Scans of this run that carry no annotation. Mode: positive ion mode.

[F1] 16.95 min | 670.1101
383.441 36
437.216 15
446.314 13
482.409 38
483.480 18
488.265 30
531.864 20
546.498 15
571.614 18
585.283 34
606.848 19
607.788 28
608.616 16
610.026 15
612.072 23
623.710 15
626.497 18
627.477 17
636.114 15
651.433 100
652.713 91
653.640 27

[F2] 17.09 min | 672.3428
294.032 8
385.005 14
479.848 8
497.238 12
514.248 8
517.100 16
544.339 16
568.184 7
587.063 22
591.987 8
596.085 27
610.508 15
611.551 28
612.578 28
613.439 32
627.788 25
638.492 28
640.883 12
649.966 13
654.287 100
655.454 87
663.154 21

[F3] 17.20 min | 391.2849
71.074 11
113.054 25
148.957 71
166.979 14
261.015 28
279.068 100
373.291 9

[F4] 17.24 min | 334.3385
91.054 8
92.058 5
93.061 1
240.268 4
241.272 14
242.275 7
334.338 100

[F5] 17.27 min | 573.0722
184.047 94
243.191 7
261.141 16
373.303 10
445.188 7
475.298 10
491.025 8
501.342 7
511.125 11
512.146 8
513.214 19
515.289 9
517.152 100
528.623 8
529.411 14
537.350 10
538.390 7
554.400 64
555.465 84
556.555 21
563.925 17
564.730 24

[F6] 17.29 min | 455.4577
175.067 10
199.104 11
228.234 10
295.190 12
303.157 8
314.966 30
318.020 10
323.304 8
353.429 12
373.213 9
377.318 12
381.292 14
395.169 22
396.260 16
399.127 18
409.149 12
414.334 8
417.779 11
424.212 22
427.268 12
437.294 100
438.381 40

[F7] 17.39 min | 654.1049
171.056 5
636.064 13
637.049 100
645.400 6

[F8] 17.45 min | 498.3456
184.092 16
185.068 7
186.142 7
480.390 100

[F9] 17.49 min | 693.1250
184.057 49
337.390 6
365.276 6
398.723 10
474.321 6
517.330 24
546.302 9
547.339 6
589.685 6
590.350 10
608.768 13
619.367 6
629.436 9
632.497 11
633.396 7
634.396 9
637.192 10
649.464 8
665.160 8
674.645 40
675.587 100
683.886 6

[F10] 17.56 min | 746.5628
183.969 14
547.323 100
686.102 6
710.253 5
728.265 8
729.498 58
746.571 8

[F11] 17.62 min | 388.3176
123.126 4
188.105 4
227.066 4
245.186 4
254.242 4
269.245 100
302.977 12
313.762 5
370.167 14
371.193 27

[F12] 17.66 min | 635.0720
169.986 10
171.063 57
295.243 13
321.296 17
349.829 9
398.426 11
416.272 13
444.254 12
534.679 9
550.321 15
561.337 21
575.280 32
579.119 53
581.389 15
589.516 14
590.965 12
592.307 16
599.073 25
602.758 34
616.612 22
617.381 100
629.209 13

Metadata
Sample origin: Homo sapiens
Mass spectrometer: LTQ Orbitrap Velos
Preparation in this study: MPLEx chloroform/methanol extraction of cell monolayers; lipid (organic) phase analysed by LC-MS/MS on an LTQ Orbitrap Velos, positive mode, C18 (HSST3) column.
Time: 7 h
Treatment: mock infection
Material: cultured lung cells, lipid extract
Method: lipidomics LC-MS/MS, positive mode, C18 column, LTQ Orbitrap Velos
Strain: Calu-3
Extract: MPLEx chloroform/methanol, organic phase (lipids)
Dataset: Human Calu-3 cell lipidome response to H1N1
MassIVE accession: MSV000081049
